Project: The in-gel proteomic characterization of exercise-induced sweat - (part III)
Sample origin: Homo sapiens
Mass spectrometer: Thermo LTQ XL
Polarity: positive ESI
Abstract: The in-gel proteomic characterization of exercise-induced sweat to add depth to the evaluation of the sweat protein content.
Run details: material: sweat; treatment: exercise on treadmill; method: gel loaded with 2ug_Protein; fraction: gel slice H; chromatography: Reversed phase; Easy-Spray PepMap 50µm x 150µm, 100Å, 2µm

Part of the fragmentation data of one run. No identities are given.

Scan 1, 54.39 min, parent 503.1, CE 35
[485.1, 19], [484.4, 18], [483.2, 3], [459.2, 4], [444.2, 4], [443.2, 5], [415.1, 32], [409.3, 4], [388.8, 4], [341.1, 14], [298.8, 11], [281.1, 100], [265.1, 4], [221.1, 10]

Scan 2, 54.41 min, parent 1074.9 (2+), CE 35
[1689.9, 46], [1577.9, 79], [1576.8, 100], [1479.5, 19], [1189.5, 18], [1164.8, 20], [1151.7, 19], [1095.5, 30], [1052.8, 24], [1035.5, 29], [1034.5, 67], [997.2, 20], [868.3, 34], [846.0, 21]

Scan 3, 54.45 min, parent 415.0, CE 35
[399.2, 4], [397.2, 10], [396.4, 10], [395.3, 4], [355.3, 2], [344.9, 9], [327.0, 100], [321.0, 2]

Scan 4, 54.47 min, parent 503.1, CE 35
[485.2, 17], [484.4, 8], [467.3, 4], [462.0, 3], [457.2, 3], [444.2, 4], [415.2, 26], [409.1, 4], [389.0, 3], [341.1, 12], [298.3, 9], [281.1, 100], [265.1, 4], [221.2, 4]

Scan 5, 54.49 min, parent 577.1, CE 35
[559.1, 100], [558.2, 18], [531.1, 16], [520.3, 19], [518.0, 22], [517.1, 24], [489.0, 15], [483.1, 13], [463.2, 20], [415.2, 12], [355.1, 22], [281.1, 16], [266.9, 15], [221.2, 19]

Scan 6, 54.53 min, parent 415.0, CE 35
[399.3, 5], [397.2, 14], [396.0, 8], [379.1, 2], [358.1, 2], [354.9, 2], [344.7, 11], [327.0, 100]

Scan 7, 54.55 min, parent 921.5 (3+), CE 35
[1242.1, 16], [1234.2, 11], [1228.1, 16], [1178.9, 11], [1177.9, 43], [1120.9, 11], [1056.7, 11], [1048.4, 23], [1047.5, 100], [1036.1, 9], [902.9, 23], [877.3, 10], [822.7, 9], [668.4, 9]

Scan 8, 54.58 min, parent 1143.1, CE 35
[1130.2, 72], [1124.6, 73], [1118.4, 83], [1116.6, 63], [1110.5, 49], [1106.7, 91], [1090.6, 47], [1048.0, 57], [1037.9, 100], [1004.0, 47], [998.9, 47], [920.0, 55], [845.4, 49], [838.4, 46]

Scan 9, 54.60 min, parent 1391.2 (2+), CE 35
[1817.1, 43], [1702.5, 40], [1621.3, 41], [1595.3, 41], [1588.9, 79], [1561.7, 78], [1560.9, 86], [1524.1, 52], [1497.2, 47], [1481.4, 50], [1438.4, 100], [1429.2, 60], [1416.2, 40], [1335.7, 65]

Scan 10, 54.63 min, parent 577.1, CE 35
[559.4, 84], [558.5, 100], [556.6, 25], [541.4, 23], [540.7, 26], [532.6, 22], [531.3, 25], [517.9, 27], [517.1, 25], [483.1, 47], [415.1, 34], [355.2, 36], [281.1, 34], [221.2, 33]

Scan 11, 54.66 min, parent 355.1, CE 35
[339.1, 4], [337.1, 4], [284.9, 18], [267.0, 100]

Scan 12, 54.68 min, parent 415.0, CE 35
[399.3, 4], [397.1, 13], [396.1, 7], [369.1, 2], [358.1, 5], [344.9, 10], [344.2, 3], [327.0, 100], [321.0, 3]

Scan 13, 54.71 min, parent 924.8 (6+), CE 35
[1291.3, 72], [1138.6, 55], [1132.7, 76], [1107.4, 60], [1009.5, 61], [992.8, 100], [953.3, 68], [911.8, 57], [910.1, 47], [906.1, 94], [904.9, 49], [900.7, 62], [780.3, 78], [714.9, 70]

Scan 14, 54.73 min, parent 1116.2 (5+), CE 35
[1380.1, 34], [1282.0, 36], [1266.9, 32], [1258.4, 34], [1229.2, 63], [1220.3, 61], [1209.5, 37], [1184.5, 45], [1175.3, 36], [1103.4, 88], [1099.8, 100], [1098.8, 67], [1048.8, 42], [1040.2, 33]

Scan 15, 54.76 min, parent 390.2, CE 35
[373.0, 6], [372.1, 100], [371.0, 14], [354.4, 5], [353.6, 7], [349.0, 11], [348.3, 6], [347.3, 5], [334.0, 4], [331.1, 7], [330.2, 4], [295.8, 25], [292.1, 4], [275.9, 7]

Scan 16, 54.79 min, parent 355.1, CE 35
[339.0, 4], [337.0, 5], [284.9, 18], [267.0, 100]

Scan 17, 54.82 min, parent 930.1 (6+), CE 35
[1205.3, 100], [1200.8, 52], [1183.4, 57], [1144.5, 80], [1133.7, 66], [1092.7, 44], [998.6, 70], [960.8, 89], [960.2, 51], [912.1, 76], [907.1, 76], [898.5, 46], [815.6, 56], [758.8, 91]

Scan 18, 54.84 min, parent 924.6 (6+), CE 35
[1192.5, 65], [1176.2, 59], [1153.4, 50], [1029.3, 51], [1022.0, 47], [1013.7, 56], [1003.4, 76], [986.9, 85], [983.8, 48], [906.2, 100], [888.3, 47], [878.2, 64], [854.4, 56], [780.2, 93]

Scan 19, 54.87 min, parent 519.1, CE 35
[502.9, 46], [502.1, 18], [501.1, 100], [500.4, 74], [499.2, 23], [483.2, 22], [474.8, 11], [463.2, 11], [460.1, 18], [459.2, 16], [425.1, 21], [405.1, 29], [404.2, 13], [281.1, 82]

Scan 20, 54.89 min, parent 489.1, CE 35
[471.2, 27], [470.4, 12], [469.1, 3], [459.7, 2], [452.7, 5], [445.2, 3], [443.2, 2], [430.1, 10], [429.0, 7], [418.2, 3], [401.0, 100], [394.9, 4], [375.1, 3], [374.2, 3]

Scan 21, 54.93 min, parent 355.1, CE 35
[339.2, 4], [337.1, 4], [336.4, 3], [285.1, 14], [284.4, 2], [267.0, 100]

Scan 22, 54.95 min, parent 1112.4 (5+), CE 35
[1437.7, 53], [1344.2, 34], [1343.6, 48], [1297.0, 46], [1281.7, 50], [1253.4, 50], [1251.1, 34], [1225.4, 98], [1201.7, 83], [1196.4, 77], [1053.5, 44], [1052.9, 55], [959.1, 100], [932.6, 37]

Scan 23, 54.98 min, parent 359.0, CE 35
[359.0, 5], [342.2, 4], [341.1, 100], [340.4, 31], [327.0, 6], [318.0, 6], [314.9, 5], [302.0, 6], [288.1, 6], [287.0, 9], [271.0, 9], [269.9, 31], [269.0, 24], [268.1, 8]

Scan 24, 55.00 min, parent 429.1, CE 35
[411.2, 7], [410.4, 5], [358.6, 11], [357.4, 2], [341.1, 100], [334.2, 3], [318.8, 5]

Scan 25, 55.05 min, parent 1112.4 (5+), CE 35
[1438.6, 43], [1437.5, 34], [1334.6, 29], [1332.6, 38], [1281.9, 35], [1253.5, 51], [1225.1, 100], [1220.6, 31], [1201.7, 57], [1171.7, 45], [1045.8, 38], [959.8, 28], [958.9, 38], [932.8, 29]

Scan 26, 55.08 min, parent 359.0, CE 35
[343.1, 5], [341.1, 100], [340.4, 17], [327.2, 9], [318.2, 6], [317.0, 4], [302.2, 6], [299.1, 4], [286.9, 4], [271.1, 13], [270.1, 21], [269.1, 18], [268.0, 8], [265.2, 4]

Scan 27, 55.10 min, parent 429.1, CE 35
[411.2, 5], [410.4, 3], [358.6, 13], [341.0, 100], [334.2, 3], [318.9, 7]

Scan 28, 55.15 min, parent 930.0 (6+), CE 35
[1205.2, 42], [1144.5, 71], [1138.6, 75], [1133.7, 62], [1111.4, 48], [998.7, 42], [972.7, 42], [968.6, 69], [960.9, 60], [915.6, 100], [911.0, 59], [903.6, 54], [858.8, 41], [758.6, 75]

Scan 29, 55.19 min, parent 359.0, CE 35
[358.8, 6], [341.1, 100], [340.4, 22], [339.1, 4], [327.1, 13], [317.4, 4], [315.1, 5], [302.2, 5], [287.0, 4], [271.2, 8], [270.1, 21], [269.2, 22], [268.1, 7], [265.1, 4]

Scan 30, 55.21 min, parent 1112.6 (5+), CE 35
[1438.2, 29], [1437.4, 30], [1343.6, 37], [1282.4, 34], [1253.6, 38], [1225.0, 100], [1201.7, 55], [1196.7, 46], [1171.7, 38], [1053.2, 62], [1045.7, 29], [1008.9, 26], [958.8, 36], [932.6, 23]

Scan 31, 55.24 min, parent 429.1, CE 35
[411.1, 8], [410.2, 5], [358.7, 11], [341.0, 100], [335.1, 2], [334.1, 2], [319.0, 5]

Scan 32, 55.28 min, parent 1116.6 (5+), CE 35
[1446.4, 27], [1286.0, 54], [1257.5, 34], [1229.5, 35], [1225.9, 29], [1200.3, 56], [1103.8, 100], [1103.1, 59], [1099.8, 49], [1089.6, 29], [1056.8, 31], [1054.9, 33], [1043.8, 27], [845.7, 27]

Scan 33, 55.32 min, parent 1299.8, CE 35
[1282.3, 66], [1281.6, 54], [1279.4, 88], [1270.0, 100], [1252.8, 50], [1190.2, 39], [1188.8, 49], [1185.9, 45], [1178.2, 48], [1149.7, 54], [1070.6, 48], [1039.4, 58], [809.6, 77], [572.6, 53]

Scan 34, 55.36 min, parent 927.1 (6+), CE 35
[1201.4, 100], [1196.8, 40], [1157.7, 48], [1138.3, 26], [1129.6, 39], [1110.6, 35], [1009.0, 27], [968.4, 48], [957.5, 38], [912.9, 27], [911.2, 26], [903.9, 53], [858.6, 43], [758.6, 35]

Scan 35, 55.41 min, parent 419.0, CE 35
[403.2, 24], [402.1, 8], [401.2, 100], [400.3, 35], [399.2, 7], [376.4, 6], [375.2, 7], [374.0, 7], [359.3, 10], [331.2, 11], [330.0, 40], [328.9, 17], [327.9, 8], [325.0, 14]

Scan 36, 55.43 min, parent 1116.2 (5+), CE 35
[1297.2, 47], [1276.7, 46], [1241.4, 61], [1228.8, 71], [1196.4, 45], [1179.9, 100], [1172.6, 82], [1103.3, 94], [1099.9, 76], [1052.9, 49], [964.7, 56], [958.7, 63], [943.5, 47], [839.1, 43]

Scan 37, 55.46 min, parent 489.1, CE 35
[489.1, 3], [472.2, 2], [471.1, 19], [470.3, 10], [469.7, 5], [468.6, 2], [453.3, 2], [452.4, 2], [447.7, 3], [430.1, 9], [429.0, 6], [401.1, 100], [395.3, 3], [375.1, 3]

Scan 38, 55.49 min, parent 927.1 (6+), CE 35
[1296.7, 44], [1201.3, 100], [1196.9, 45], [1179.3, 56], [1144.4, 66], [1138.4, 56], [1129.8, 57], [1009.0, 42], [972.9, 46], [968.5, 48], [911.2, 55], [903.7, 60], [858.5, 81], [758.5, 48]

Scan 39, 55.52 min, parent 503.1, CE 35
[485.2, 26], [484.1, 9], [483.0, 4], [461.4, 4], [459.1, 5], [444.2, 5], [443.4, 8], [415.2, 20], [389.1, 5], [341.2, 10], [298.8, 7], [281.1, 100], [265.1, 4], [221.2, 8]

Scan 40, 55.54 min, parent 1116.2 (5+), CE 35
[1343.9, 38], [1257.2, 24], [1229.6, 24], [1216.1, 49], [1213.2, 23], [1200.5, 40], [1145.1, 20], [1103.5, 100], [1100.0, 69], [1096.3, 21], [1056.2, 25], [1046.1, 20], [961.3, 23], [943.2, 21]

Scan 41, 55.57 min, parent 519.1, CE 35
[503.0, 32], [501.1, 100], [500.5, 87], [499.6, 23], [483.2, 34], [482.3, 38], [478.0, 34], [474.4, 16], [473.3, 19], [460.1, 25], [459.3, 48], [425.2, 27], [405.0, 26], [281.2, 72]

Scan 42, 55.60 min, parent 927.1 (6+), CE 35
[1201.4, 100], [1179.5, 37], [1158.0, 31], [1144.5, 43], [1138.3, 29], [1129.6, 51], [1008.9, 38], [972.7, 57], [968.4, 46], [911.0, 28], [903.7, 45], [900.3, 27], [858.6, 39], [758.5, 40]

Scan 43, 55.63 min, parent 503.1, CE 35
[486.2, 4], [485.2, 23], [484.3, 11], [467.1, 7], [461.4, 3], [444.1, 8], [443.1, 9], [415.3, 28], [408.9, 3], [389.0, 6], [341.1, 13], [298.7, 8], [281.0, 100], [221.2, 10]

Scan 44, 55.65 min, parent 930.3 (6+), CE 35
[1205.3, 39], [1201.0, 58], [1183.8, 43], [1179.4, 41], [1144.9, 44], [1134.1, 58], [1133.3, 42], [1094.8, 47], [998.7, 39], [961.0, 100], [915.2, 42], [907.2, 54], [858.8, 52], [758.5, 91]

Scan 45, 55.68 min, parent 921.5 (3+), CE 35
[1193.3, 34], [1144.0, 47], [1136.6, 100], [1120.9, 40], [1100.8, 32], [1047.9, 91], [1047.1, 44], [999.2, 35], [989.9, 56], [909.5, 31], [903.7, 48], [902.7, 69], [884.6, 34], [807.2, 51]

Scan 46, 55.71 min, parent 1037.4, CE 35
[1022.3, 31], [1019.7, 52], [1019.1, 100], [1014.6, 31], [1012.4, 31], [1011.0, 34], [996.6, 37], [992.8, 23], [984.0, 50], [982.9, 23], [980.8, 35], [963.7, 46], [959.7, 23], [923.4, 23]

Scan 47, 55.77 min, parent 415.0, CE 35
[399.1, 5], [397.2, 18], [396.3, 8], [386.1, 3], [369.2, 2], [344.8, 14], [327.0, 100], [301.0, 2]

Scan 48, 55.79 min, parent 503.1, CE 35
[485.3, 34], [484.5, 17], [467.5, 6], [466.9, 7], [461.9, 5], [460.6, 4], [444.2, 6], [443.3, 5], [415.1, 30], [409.0, 5], [341.2, 9], [298.6, 10], [281.1, 100], [221.2, 6]

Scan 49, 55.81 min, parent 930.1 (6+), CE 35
[1205.3, 68], [1183.8, 53], [1144.2, 36], [1017.0, 38], [991.5, 32], [960.9, 41], [957.8, 36], [914.9, 31], [906.9, 100], [903.5, 44], [896.6, 37], [858.4, 35], [816.0, 39], [758.5, 58]

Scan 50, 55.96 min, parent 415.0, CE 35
[399.3, 3], [398.7, 2], [397.1, 16], [396.2, 5], [355.3, 2], [344.8, 12], [327.0, 100], [301.1, 2]

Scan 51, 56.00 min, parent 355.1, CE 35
[339.1, 4], [337.1, 4], [336.3, 6], [285.0, 16], [267.0, 100]

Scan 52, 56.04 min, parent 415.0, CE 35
[399.2, 4], [397.1, 13], [396.2, 9], [344.9, 11], [343.9, 2], [327.0, 100], [321.2, 3], [300.9, 2]

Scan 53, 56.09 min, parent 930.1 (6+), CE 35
[1205.7, 100], [1144.5, 77], [1138.2, 39], [1133.9, 57], [1037.4, 45], [979.6, 30], [960.7, 41], [911.6, 34], [907.5, 31], [906.9, 49], [900.3, 29], [896.4, 45], [884.1, 32], [758.5, 89]

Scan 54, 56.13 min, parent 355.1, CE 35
[339.0, 5], [337.3, 4], [336.3, 6], [285.0, 17], [267.0, 100]

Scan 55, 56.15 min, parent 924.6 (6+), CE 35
[1192.9, 81], [1131.7, 45], [1031.3, 35], [991.2, 27], [906.5, 100], [904.5, 35], [903.4, 49], [896.7, 28], [889.2, 41], [865.0, 27], [849.6, 27], [810.0, 44], [780.5, 33], [757.5, 28]

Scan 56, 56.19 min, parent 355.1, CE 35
[339.2, 4], [337.3, 4], [336.3, 5], [284.8, 18], [269.1, 2], [267.0, 100]

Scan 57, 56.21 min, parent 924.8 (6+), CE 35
[1197.4, 98], [1175.7, 33], [1138.7, 100], [1133.1, 84], [1125.4, 47], [1110.6, 36], [1105.3, 54], [1102.1, 38], [1010.0, 38], [968.5, 47], [907.2, 36], [906.1, 53], [900.1, 56], [714.7, 57]

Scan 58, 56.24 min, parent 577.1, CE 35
[558.9, 100], [557.1, 23], [535.8, 9], [519.2, 15], [518.1, 30], [504.6, 10], [489.2, 10], [483.1, 22], [463.1, 25], [440.9, 20], [415.0, 20], [355.0, 25], [281.0, 34], [221.1, 19]

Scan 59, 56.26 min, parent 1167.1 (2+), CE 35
[1451.9, 26], [1417.9, 65], [1304.1, 41], [1301.9, 100], [1298.6, 56], [1292.0, 35], [1285.5, 49], [1141.5, 64], [1139.1, 87], [1132.8, 31], [1130.7, 72], [1117.3, 56], [1064.7, 30], [1052.2, 31]

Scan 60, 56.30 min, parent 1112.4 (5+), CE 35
[1437.6, 39], [1343.8, 33], [1335.0, 34], [1326.3, 32], [1253.5, 61], [1251.4, 36], [1225.6, 40], [1224.9, 100], [1201.7, 41], [1196.5, 53], [1171.5, 69], [959.1, 52], [953.2, 41], [932.6, 33]

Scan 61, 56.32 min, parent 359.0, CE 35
[358.6, 4], [357.5, 4], [341.0, 100], [339.3, 5], [326.9, 10], [318.2, 4], [288.1, 4], [287.0, 5], [286.0, 5], [271.1, 10], [270.0, 25], [269.1, 17], [268.2, 5], [265.0, 7]

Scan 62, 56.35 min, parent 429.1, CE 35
[410.9, 11], [358.8, 7], [357.9, 5], [341.1, 100], [318.9, 6]

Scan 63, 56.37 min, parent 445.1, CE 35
[445.2, 3], [429.0, 100], [427.2, 47], [426.5, 10], [417.2, 3], [409.3, 4], [404.0, 3], [401.3, 4], [386.4, 3], [385.6, 4], [358.6, 3], [350.9, 12], [341.2, 23], [333.1, 3]

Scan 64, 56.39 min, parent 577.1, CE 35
[559.2, 100], [558.5, 96], [541.1, 34], [536.0, 27], [518.1, 38], [517.2, 23], [489.2, 26], [483.0, 21], [463.1, 49], [441.2, 40], [415.1, 24], [355.1, 37], [280.9, 38], [221.1, 50]

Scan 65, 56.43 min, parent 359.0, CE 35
[358.8, 5], [343.1, 5], [342.0, 3], [341.0, 100], [327.0, 8], [318.1, 3], [315.0, 5], [302.0, 2], [288.1, 3], [287.3, 3], [271.0, 6], [270.0, 15], [269.1, 13], [268.0, 7]

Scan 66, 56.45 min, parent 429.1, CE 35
[411.2, 7], [410.4, 4], [369.1, 2], [358.8, 6], [358.1, 6], [341.1, 100], [319.0, 6]

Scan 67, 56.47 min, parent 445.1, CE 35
[429.1, 100], [427.2, 33], [426.2, 4], [417.1, 3], [409.2, 6], [399.1, 2], [385.5, 6], [350.9, 4], [341.1, 21], [333.1, 2], [331.1, 2]

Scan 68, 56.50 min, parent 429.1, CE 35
[411.1, 6], [385.2, 2], [358.7, 10], [341.0, 100], [319.0, 6]

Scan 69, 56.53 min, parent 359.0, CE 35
[342.1, 5], [341.0, 100], [339.5, 4], [338.7, 4], [327.0, 11], [318.1, 8], [299.1, 4], [289.1, 4], [287.1, 5], [271.1, 6], [270.1, 21], [269.1, 17], [268.1, 6], [265.1, 4]

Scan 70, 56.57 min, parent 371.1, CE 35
[355.1, 100], [353.2, 40], [352.5, 12], [351.2, 3], [335.2, 9], [330.1, 5], [326.9, 3], [312.2, 3], [283.1, 6], [282.0, 6], [277.1, 3], [259.1, 6], [147.0, 5], [129.0, 4]

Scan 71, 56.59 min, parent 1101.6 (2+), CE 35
[1540.1, 54], [1278.8, 41], [1276.2, 81], [1274.3, 61], [1248.9, 100], [1238.9, 54], [1232.7, 70], [1151.9, 93], [1034.3, 40], [1028.5, 44], [992.6, 39], [950.3, 47], [788.0, 67], [732.9, 39]

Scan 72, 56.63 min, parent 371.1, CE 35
[355.2, 100], [353.2, 49], [352.1, 5], [335.4, 12], [330.0, 6], [312.2, 3], [311.1, 3], [283.1, 6], [282.1, 5], [277.3, 3], [276.5, 2], [259.1, 4], [146.9, 4], [129.0, 5]

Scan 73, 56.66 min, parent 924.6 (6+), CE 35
[1144.6, 75], [1106.6, 91], [1086.4, 55], [1018.0, 60], [1009.7, 66], [996.6, 51], [991.5, 51], [968.7, 96], [908.5, 50], [906.9, 54], [906.2, 87], [854.6, 59], [780.9, 76], [780.1, 100]

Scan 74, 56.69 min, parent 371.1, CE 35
[355.1, 100], [353.3, 42], [352.5, 14], [335.2, 10], [330.1, 4], [328.1, 2], [311.0, 2], [283.1, 4], [282.1, 8], [281.2, 4], [277.1, 4], [259.0, 4], [147.0, 5], [129.0, 7]

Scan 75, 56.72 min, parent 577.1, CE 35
[559.1, 100], [558.4, 77], [556.9, 21], [540.9, 18], [530.6, 21], [518.2, 32], [517.3, 52], [483.2, 45], [463.3, 34], [462.6, 22], [415.2, 35], [355.2, 53], [281.1, 50], [221.0, 45]

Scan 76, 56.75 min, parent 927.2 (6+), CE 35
[1201.3, 100], [1196.7, 39], [1179.4, 56], [1157.7, 53], [1144.5, 40], [1138.5, 51], [1129.5, 41], [957.6, 40], [911.2, 49], [903.7, 51], [900.3, 52], [882.1, 38], [858.7, 43], [780.0, 47]

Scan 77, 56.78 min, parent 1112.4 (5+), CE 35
[1438.1, 78], [1343.6, 69], [1281.9, 48], [1253.4, 80], [1225.4, 100], [1224.5, 68], [1220.8, 44], [1202.0, 48], [1201.3, 41], [1196.1, 44], [1171.5, 80], [1053.4, 87], [1045.8, 50], [958.8, 80]

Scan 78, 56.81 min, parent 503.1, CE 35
[485.4, 26], [484.6, 17], [474.5, 3], [457.1, 3], [443.9, 3], [442.7, 4], [415.1, 26], [408.9, 3], [389.3, 3], [341.2, 9], [298.6, 8], [281.1, 100], [265.1, 3], [221.2, 6]

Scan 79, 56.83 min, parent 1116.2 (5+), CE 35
[1499.4, 58], [1446.5, 48], [1413.9, 39], [1344.3, 56], [1281.5, 41], [1229.2, 75], [1213.2, 73], [1208.4, 39], [1167.7, 55], [1104.0, 40], [1103.1, 100], [1099.9, 56], [1023.2, 42], [959.7, 44]

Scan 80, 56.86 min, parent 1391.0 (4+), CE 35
[1775.2, 48], [1712.3, 70], [1698.1, 48], [1640.8, 58], [1633.0, 100], [1595.4, 38], [1584.1, 37], [1523.6, 53], [1480.3, 55], [1358.6, 55], [1311.8, 41], [1264.4, 50], [1201.8, 41], [1120.8, 74]

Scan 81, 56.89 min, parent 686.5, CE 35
[668.5, 100], [511.2, 4]

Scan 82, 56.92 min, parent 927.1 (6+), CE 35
[1297.0, 33], [1201.5, 100], [1196.8, 38], [1180.0, 24], [1157.8, 48], [1144.3, 32], [1129.6, 27], [991.1, 30], [972.9, 35], [968.4, 44], [957.6, 26], [903.9, 36], [858.8, 34], [758.6, 46]

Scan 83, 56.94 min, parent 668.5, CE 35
[650.5, 100], [608.9, 8], [554.3, 5], [532.0, 4], [493.4, 11], [485.4, 54], [467.3, 40], [396.4, 19], [368.4, 52], [351.3, 7], [350.2, 8], [310.0, 5], [257.2, 8], [229.1, 10]

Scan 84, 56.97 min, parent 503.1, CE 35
[485.4, 69], [484.7, 3], [484.1, 5], [467.2, 4], [462.0, 3], [444.0, 4], [443.0, 4], [415.1, 26], [341.1, 10], [299.0, 6], [298.3, 3], [281.1, 100], [265.0, 3], [221.1, 8]

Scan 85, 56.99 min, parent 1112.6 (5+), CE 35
[1437.6, 30], [1343.6, 40], [1332.2, 36], [1253.2, 28], [1251.8, 28], [1225.7, 45], [1225.0, 100], [1220.6, 32], [1202.6, 32], [1201.6, 57], [1196.3, 39], [1171.6, 39], [1053.4, 91], [959.3, 73]

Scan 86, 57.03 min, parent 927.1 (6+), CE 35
[1201.7, 100], [1201.0, 53], [1157.8, 86], [1138.6, 63], [1129.5, 39], [1110.6, 42], [972.8, 45], [957.7, 67], [943.9, 40], [903.9, 81], [900.2, 43], [858.5, 55], [780.3, 58], [758.5, 57]

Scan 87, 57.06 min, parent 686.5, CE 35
[668.6, 100], [668.0, 12], [656.9, 2], [649.9, 3], [627.0, 3], [571.9, 5], [511.2, 6], [431.0, 2]

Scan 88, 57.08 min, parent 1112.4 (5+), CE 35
[1438.0, 98], [1343.8, 82], [1281.9, 54], [1277.8, 49], [1253.4, 73], [1225.1, 93], [1221.1, 53], [1201.5, 65], [1196.3, 76], [1171.8, 70], [1053.6, 59], [959.2, 100], [951.5, 47], [932.6, 59]

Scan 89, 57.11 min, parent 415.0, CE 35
[399.2, 6], [397.1, 8], [396.3, 7], [344.9, 12], [327.0, 100]

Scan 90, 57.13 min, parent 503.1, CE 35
[485.3, 36], [484.2, 5], [467.2, 4], [444.0, 4], [443.2, 3], [415.2, 22], [409.2, 4], [389.2, 3], [341.1, 10], [299.2, 3], [298.5, 8], [281.1, 100], [265.0, 6], [221.1, 6]

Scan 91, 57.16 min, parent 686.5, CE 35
[668.5, 100], [650.1, 3], [645.7, 3], [627.5, 2], [626.8, 3], [572.4, 5], [511.3, 4], [431.0, 3]
